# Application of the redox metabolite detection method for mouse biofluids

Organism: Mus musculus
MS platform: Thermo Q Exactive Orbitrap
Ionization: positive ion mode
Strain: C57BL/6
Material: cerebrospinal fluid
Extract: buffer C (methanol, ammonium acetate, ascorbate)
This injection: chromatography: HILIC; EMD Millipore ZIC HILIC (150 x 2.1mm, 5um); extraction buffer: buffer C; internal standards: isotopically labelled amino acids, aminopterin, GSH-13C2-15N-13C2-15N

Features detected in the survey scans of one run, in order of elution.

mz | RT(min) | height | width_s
413.017 | 9.49 | 3.4e4 | 20
190.050 | 9.49 | 3.3e4 | 46
533.387 | 9.49 | 3.1e4 | 35
633.024 | 9.49 | 3.1e4 | 9
168.123 | 9.49 | 2.9e4 | 41
103.131 | 9.49 | 2.7e4 | 32
139.075 | 9.49 | 2.5e4 | 17
473.102 | 9.49 | 2.4e4 | 12
306.299 | 9.49 | 2.1e4 | 18
415.042 | 9.52 | 1.1e5 | 112
278.124 | 9.52 | 1.0e5 | 24
476.394 | 9.52 | 9.7e4 | 83
170.129 | 9.52 | 7.6e4 | 38
358.979 | 9.52 | 7.5e4 | 28
403.305 | 9.52 | 5.3e4 | 105
294.227 | 9.52 | 5.2e4 | 21
472.339 | 9.52 | 5.0e4 | 51
460.269 | 9.52 | 4.9e4 | 73
415.211 | 9.52 | 4.9e4 | 15
222.006 | 9.52 | 4.8e4 | 19
476.321 | 9.52 | 4.2e4 | 56
261.121 | 9.52 | 3.5e4 | 23
242.077 | 9.52 | 3.5e4 | 12
556.441 | 9.52 | 3.4e4 | 9
244.190 | 9.52 | 3.2e4 | 32
231.058 | 9.52 | 3.0e4 | 20
89.107 | 9.52 | 2.9e4 | 9
109.101 | 9.52 | 2.7e4 | 40
153.102 | 9.52 | 2.4e4 | 14
144.066 | 9.54 | 5.8e4 | 30
213.048 | 9.54 | 3.6e4 | 14
114.066 | 9.54 | 3.6e4 | 11
181.008 | 9.54 | 2.9e4 | 17
219.097 | 9.54 | 2.6e4 | 8
118.050 | 9.54 | 2.4e4 | 18
435.012 | 9.57 | 1.1e5 | 20
330.072 | 9.57 | 6.9e4 | 14
242.985 | 9.57 | 5.6e4 | 23
277.994 | 9.57 | 4.2e4 | 17
301.139 | 9.57 | 3.0e4 | 14
233.914 | 9.57 | 2.0e4 | 20
193.122 | 9.59 | 2.2e4 | 8
252.159 | 9.62 | 3.6e4 | 36
521.381 | 9.62 | 3.1e4 | 24
154.050 | 9.62 | 1.9e4 | 8
249.095 | 9.65 | 9.6e4 | 17
230.006 | 9.65 | 8.7e4 | 20
248.016 | 9.65 | 5.9e4 | 21
289.035 | 9.65 | 4.4e4 | 12
336.310 | 9.65 | 3.9e4 | 39
289.273 | 9.65 | 3.1e4 | 30
175.071 | 9.65 | 3.0e4 | 9
146.165 | 9.65 | 2.9e4 | 6
455.178 | 9.65 | 2.7e4 | 9
428.995 | 9.65 | 2.7e4 | 21
278.268 | 9.65 | 2.7e4 | 14
288.105 | 9.65 | 2.3e4 | 9
118.123 | 9.65 | 2.2e4 | 11
210.087 | 9.67 | 3.5e4 | 15
198.038 | 9.67 | 3.2e4 | 8
493.349 | 9.67 | 2.7e4 | 26
229.043 | 9.67 | 2.7e4 | 18
150.014 | 9.70 | 4.3e4 | 14
89.055 | 9.70 | 2.6e4 | 9
123.080 | 9.70 | 2.4e4 | 18
128.953 | 9.72 | 9.2e4 | 17
153.071 | 9.72 | 4.5e4 | 14
161.128 | 9.72 | 3.3e4 | 9
144.175 | 9.72 | 2.2e4 | 12
205.118 | 9.72 | 1.8e4 | 9
110.057 | 9.75 | 9.1e4 | 18
250.051 | 9.75 | 7.4e4 | 27
444.331 | 9.75 | 5.0e4 | 127
88.039 | 9.75 | 3.0e4 | 14
621.439 | 9.75 | 2.9e4 | 31
417.238 | 9.75 | 2.7e4 | 20
203.223 | 9.75 | 2.7e4 | 24
99.055 | 9.75 | 2.3e4 | 15
263.073 | 9.77 | 9.9e4 | 20
117.139 | 9.77 | 8.2e4 | 68
437.345 | 9.77 | 6.1e4 | 68
465.376 | 9.77 | 5.8e4 | 96
488.300 | 9.77 | 5.7e4 | 65
408.272 | 9.77 | 5.3e4 | 98
75.093 | 9.77 | 4.7e4 | 68
106.086 | 9.77 | 4.3e4 | 43
258.980 | 9.77 | 4.1e4 | 15
360.977 | 9.77 | 3.7e4 | 40
186.149 | 9.77 | 3.5e4 | 36
204.134 | 9.77 | 3.4e4 | 30
308.279 | 9.77 | 3.1e4 | 24
126.066 | 9.77 | 3.1e4 | 36
251.046 | 9.77 | 3.1e4 | 27
158.118 | 9.77 | 3.0e4 | 35
149.013 | 9.77 | 2.8e4 | 15
291.252 | 9.77 | 2.7e4 | 20
252.123 | 9.77 | 2.6e4 | 18
118.061 | 9.77 | 2.5e4 | 8
176.056 | 9.77 | 2.3e4 | 17
445.119 | 9.77 | 2.3e4 | 14
